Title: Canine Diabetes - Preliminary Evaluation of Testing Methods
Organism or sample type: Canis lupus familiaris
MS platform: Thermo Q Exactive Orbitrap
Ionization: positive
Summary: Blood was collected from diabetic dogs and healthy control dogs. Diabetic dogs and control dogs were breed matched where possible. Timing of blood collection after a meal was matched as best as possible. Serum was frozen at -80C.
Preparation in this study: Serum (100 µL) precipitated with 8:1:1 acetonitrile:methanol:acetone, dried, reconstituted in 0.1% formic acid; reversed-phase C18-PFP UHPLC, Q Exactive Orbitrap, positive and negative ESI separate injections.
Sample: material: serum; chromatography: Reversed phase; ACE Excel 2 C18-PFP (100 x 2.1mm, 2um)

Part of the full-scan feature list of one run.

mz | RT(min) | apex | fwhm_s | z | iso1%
81.0447 | 14.55 | 1.6e5 | 36 | - | -
109.0225 | 14.56 | 4.1e5 | 1 | - | -
81.5204 | 14.56 | 3.9e5 | 3 | - | -
283.2624 | 14.56 | 3.4e5 | 2 | 1 | 24
110.9897 | 14.57 | 2.7e5 | 8 | - | -
89.0081 | 14.58 | 4.7e5 | 3 | - | -
343.1531 | 14.58 | 2.4e5 | 7 | 1 | 24
163.0750 | 14.59 | 5.0e5 | 6 | 1 | 13
128.1180 | 14.59 | 1.6e5 | 1 | - | -
89.5066 | 14.59 | 5.6e5 | 1 | - | -
526.4297 | 14.59 | 2.0e5 | 6 | 1 | 40
85.0760 | 14.60 | 1.3e6 | 1 | - | -
302.1751 | 14.61 | 3.7e5 | 6 | 2 | 37
103.0864 | 14.61 | 2.9e5 | 1 | - | -
312.1590 | 14.62 | 8.9e5 | 6 | 2 | 34
89.0081 | 14.62 | 3.5e5 | 1 | - | -
332.6724 | 14.62 | 9.9e5 | 5 | 2 | 43
121.0231 | 14.62 | 3.1e5 | 6 | - | -
320.1666 | 14.62 | 1.3e6 | 4 | 2 | 33
552.3292 | 14.62 | 9.8e5 | 4 | 2 | 56
113.0706 | 14.62 | 3.7e5 | 2 | - | -
321.6664 | 14.62 | 2.2e5 | 3 | 1 | 20
281.6614 | 14.62 | 1.9e5 | 6 | - | -
551.3321 | 14.62 | 1.8e5 | 3 | 2 | 50
524.0527 | 14.63 | 1.9e5 | 3 | - | -
84.0575 | 14.63 | 1.7e5 | 3 | - | -
310.1616 | 14.63 | 8.8e5 | 5 | 2 | 30
111.0383 | 14.63 | 6.1e5 | 9 | - | -
321.1647 | 14.63 | 6.0e5 | 4 | - | -
104.1068 | 14.64 | 8.9e5 | 6 | 1 | 7
311.6628 | 14.64 | 6.7e5 | 6 | - | -
120.0253 | 14.64 | 7.7e5 | 6 | - | -
309.6626 | 14.64 | 5.1e5 | 6 | - | -
81.5203 | 14.65 | 2.6e5 | 1 | - | -
424.3621 | 14.65 | 2.5e5 | 3 | 1 | 24
81.5203 | 14.66 | 3.0e5 | 1 | - | -
91.0083 | 14.66 | 2.6e5 | 6 | - | -
110.0229 | 14.67 | 2.5e5 | 4 | - | -
109.0224 | 14.67 | 3.7e5 | 7 | - | -
483.4069 | 14.67 | 1.7e5 | 5 | - | -
482.4038 | 14.68 | 5.2e5 | 6 | - | -
89.0080 | 14.68 | 4.2e5 | 4 | - | -
92.5031 | 14.69 | 2.4e5 | 4 | - | -
313.1424 | 14.70 | 3.7e5 | 2 | 1 | 19
205.0854 | 14.71 | 9.2e5 | 2 | 1 | 14
89.0080 | 14.71 | 4.5e5 | 2 | - | -
209.0690 | 14.71 | 2.9e5 | 2 | 2 | 21
89.5065 | 14.71 | 6.0e5 | 3 | - | -
90.5258 | 14.71 | 4.3e5 | 20 | - | -
229.5822 | 14.71 | 3.4e5 | 2 | 2 | 35
550.3852 | 14.72 | 5.2e5 | 4 | 1 | 34
228.2315 | 14.72 | 2.4e5 | 3 | 1 | 17
363.3091 | 14.72 | 1.6e5 | 2 | 1 | 27
380.3358 | 14.73 | 4.7e5 | 2 | 1 | 25
385.2913 | 14.73 | 1.9e5 | 3 | 1 | 21
81.5204 | 14.73 | 3.4e5 | 3 | - | -
89.0080 | 14.74 | 4.6e5 | 1 | - | -
91.0083 | 14.74 | 2.7e5 | 6 | - | -
443.3330 | 14.75 | 3.7e5 | 6 | 1 | 26
421.3509 | 14.75 | 1.6e5 | 5 | - | -
438.3777 | 14.76 | 8.8e5 | 5 | 1 | 25
81.5204 | 14.76 | 3.5e5 | 4 | - | -
89.0080 | 14.78 | 4.2e5 | 1 | - | -
256.2990 | 14.79 | 3.1e5 | 9 | 1 | 20
92.5031 | 14.79 | 2.3e5 | 6 | - | -
109.0225 | 14.80 | 3.5e5 | 9 | - | -
70.9909 | 14.80 | 1.6e5 | 7 | - | -
336.3096 | 14.80 | 6.2e5 | 2 | 1 | 19
485.1115 | 14.80 | 2.1e5 | 3 | 1 | 45
445.1189 | 14.81 | 4.5e5 | 3 | 1 | 48
463.1295 | 14.81 | 4.3e5 | 3 | 1 | 46
480.1561 | 14.81 | 3.8e5 | 3 | 1 | 44
319.2832 | 14.81 | 3.1e5 | 2 | 1 | 23
341.2652 | 14.81 | 3.0e5 | 3 | - | -
89.0081 | 14.81 | 5.2e5 | 2 | - | -
110.9904 | 14.81 | 2.4e5 | 4 | - | -
420.7454 | 14.82 | 1.9e5 | 46 | - | -
81.5204 | 14.82 | 3.3e5 | 6 | - | -
89.5066 | 14.82 | 5.7e5 | 4 | - | -
394.3516 | 14.84 | 1.2e6 | 6 | 1 | 25
377.3248 | 14.85 | 3.5e5 | 6 | - | -
286.3095 | 14.85 | 3.4e5 | 4 | 1 | 23
91.0083 | 14.85 | 3.4e5 | 5 | - | -
399.3068 | 14.85 | 4.2e5 | 6 | - | -
89.0080 | 14.85 | 4.7e5 | 4 | - | -
111.0507 | 14.87 | 2.6e5 | 19 | - | -
89.5066 | 14.87 | 5.5e5 | 2 | - | -
103.0864 | 14.88 | 5.5e5 | 1 | - | -
87.0916 | 14.88 | 1.6e5 | 1 | - | -
424.3408 | 14.88 | 9.8e5 | 4 | 1 | 28
81.0447 | 14.88 | 2.6e5 | 13 | - | -
113.0705 | 14.88 | 5.7e5 | 2 | - | -
89.5066 | 14.89 | 5.4e5 | 3 | - | -
89.0081 | 14.89 | 4.4e5 | 1 | - | -
92.5031 | 14.91 | 2.6e5 | 3 | - | -
89.0080 | 14.91 | 4.9e5 | 1 | - | -
275.2572 | 14.91 | 2.2e5 | 2 | 1 | 21
355.2807 | 14.92 | 4.1e5 | 7 | - | -
333.2985 | 14.92 | 3.9e5 | 6 | - | -
81.5204 | 14.92 | 2.7e5 | 1 | - | -
91.0083 | 14.92 | 2.8e5 | 5 | - | -
350.3254 | 14.93 | 1.0e6 | 6 | 1 | 24
84.0576 | 14.93 | 1.6e5 | 4 | - | -
128.1179 | 14.93 | 3.3e5 | 1 | - | -
81.5203 | 14.93 | 2.8e5 | 1 | - | -
126.1025 | 14.93 | 2.8e5 | 1 | - | -
128.0817 | 14.93 | 2.0e5 | 1 | - | -
151.0966 | 14.93 | 1.7e5 | 10 | - | -
510.3904 | 14.94 | 2.5e5 | 6 | 1 | 39
111.0533 | 14.94 | 1.7e5 | 4 | - | -
81.0447 | 14.94 | 2.8e5 | 2 | - | -
574.5754 | 14.95 | 1.7e5 | 5 | 1 | 47
304.2983 | 14.95 | 3.6e5 | 3 | 1 | 22
299.2563 | 14.95 | 1.9e5 | 3 | - | -
89.5066 | 14.95 | 5.4e5 | 5 | - | -
84.0575 | 14.95 | 1.7e5 | 1 | - | -
71.0852 | 14.96 | 3.3e5 | 2 | - | -
110.0233 | 14.96 | 3.3e5 | 99 | - | -
81.5204 | 14.96 | 2.5e5 | 2 | - | -
92.5030 | 14.96 | 2.2e5 | 1 | - | -
120.0253 | 14.97 | 8.9e5 | 10 | - | -
111.0385 | 14.97 | 5.9e5 | 9 | - | -
108.5176 | 14.97 | 2.4e5 | 134 | - | -
245.2943 | 14.97 | 1.8e5 | 5 | - | -
89.0080 | 14.97 | 4.6e5 | 4 | - | -
121.0230 | 14.97 | 3.6e5 | 7 | - | -
84.0575 | 14.97 | 2.1e5 | 6 | - | -
70.9910 | 14.97 | 1.5e5 | 5 | - | -
103.0864 | 14.98 | 2.9e5 | 2 | - | -
140.0815 | 14.98 | 2.6e5 | 2 | - | -
110.9893 | 14.98 | 2.6e5 | 24 | - | -
71.0853 | 14.99 | 2.6e5 | 1 | - | -
81.5204 | 15.00 | 2.8e5 | 1 | - | -
242.6772 | 15.00 | 1.8e5 | 1 | - | -
109.0224 | 15.00 | 3.6e5 | 31 | - | -
432.7566 | 15.00 | 1.9e5 | 53 | - | -
89.0080 | 15.00 | 4.4e5 | 1 | - | -
81.5203 | 15.01 | 2.4e5 | 1 | - | -
92.5031 | 15.01 | 2.6e5 | 8 | - | -
71.0853 | 15.01 | 2.1e5 | 2 | - | -
70.9909 | 15.01 | 1.6e5 | 2 | - | -
85.0759 | 15.02 | 1.2e6 | 1 | - | -
140.0815 | 15.02 | 2.7e5 | 1 | - | -
128.1179 | 15.02 | 2.6e5 | 1 | - | -
172.1330 | 15.03 | 2.0e5 | 2 | - | -
199.1685 | 15.03 | 4.0e5 | 2 | - | -
111.1165 | 15.03 | 2.1e5 | 2 | - | -
89.5066 | 15.04 | 5.3e5 | 2 | - | -
128.1179 | 15.04 | 4.8e5 | 1 | - | -
126.1025 | 15.04 | 3.6e5 | 1 | - | -
128.0817 | 15.04 | 2.0e5 | 7 | - | -
91.0083 | 15.06 | 2.9e5 | 6 | - | -
831.5698 | 15.06 | 1.6e5 | 51 | - | -
81.5204 | 15.06 | 2.5e5 | 3 | - | -
81.0447 | 15.07 | 2.3e5 | 4 | - | -
89.0080 | 15.07 | 4.7e5 | 1 | - | -
89.5066 | 15.07 | 4.8e5 | 1 | - | -
91.0083 | 15.08 | 3.0e5 | 1 | - | -
399.3065 | 15.08 | 1.7e5 | 5 | 1 | 28
299.2566 | 15.08 | 1.6e5 | 3 | - | -
140.0815 | 15.09 | 2.5e5 | 4 | - | -
113.0705 | 15.09 | 7.1e5 | 5 | - | -
70.9910 | 15.09 | 1.5e5 | 4 | - | -
89.5066 | 15.09 | 4.8e5 | 1 | - | -
81.0447 | 15.09 | 3.1e5 | 5 | - | -
81.5204 | 15.10 | 2.3e5 | 1 | - | -
74.0600 | 15.11 | 5.1e5 | 68 | - | -
349.1996 | 15.11 | 2.3e5 | 2 | 1 | 21
91.0083 | 15.11 | 2.8e5 | 2 | - | -
92.5031 | 15.11 | 2.2e5 | 3 | - | -
371.1817 | 15.11 | 1.7e5 | 2 | 1 | 23
89.5066 | 15.12 | 4.3e5 | 1 | - | -
70.9909 | 15.12 | 1.5e5 | 3 | - | -
300.2888 | 15.13 | 3.2e5 | 3 | 1 | 21
91.0083 | 15.14 | 2.8e5 | 2 | - | -
89.0080 | 15.15 | 4.6e5 | 5 | - | -
81.5204 | 15.15 | 2.5e5 | 3 | - | -
92.5031 | 15.15 | 2.7e5 | 8 | - | -
91.0082 | 15.17 | 2.6e5 | 1 | - | -
280.2626 | 15.17 | 3.3e5 | 3 | 1 | 21
87.0916 | 15.17 | 1.6e5 | 3 | - | -
81.5204 | 15.17 | 2.2e5 | 1 | - | -
125.0959 | 15.19 | 4.2e5 | 2 | - | -
91.0083 | 15.19 | 2.9e5 | 2 | - | -
443.2392 | 15.19 | 2.4e5 | 2 | 1 | 28
81.0447 | 15.19 | 2.3e5 | 2 | - | -
438.2841 | 15.19 | 1.7e5 | 2 | 1 | 33
81.5204 | 15.20 | 2.0e5 | 2 | - | -
89.5066 | 15.21 | 4.0e5 | 2 | - | -
89.0081 | 15.21 | 4.6e5 | 2 | - | -
434.3829 | 15.21 | 3.7e5 | 2 | 1 | 25
417.3562 | 15.22 | 4.1e5 | 2 | 1 | 25
538.3855 | 15.22 | 3.0e5 | 5 | 1 | 33
439.3383 | 15.22 | 5.6e5 | 2 | 1 | 27
299.2572 | 15.22 | 1.6e5 | 3 | 1 | 26
140.0816 | 15.23 | 2.4e5 | 1 | - | -
81.5204 | 15.23 | 2.0e5 | 4 | - | -
89.5066 | 15.24 | 5.0e5 | 1 | - | -
429.2601 | 15.24 | 2.3e5 | 2 | 1 | 31
407.2780 | 15.24 | 5.2e5 | 2 | 1 | 28
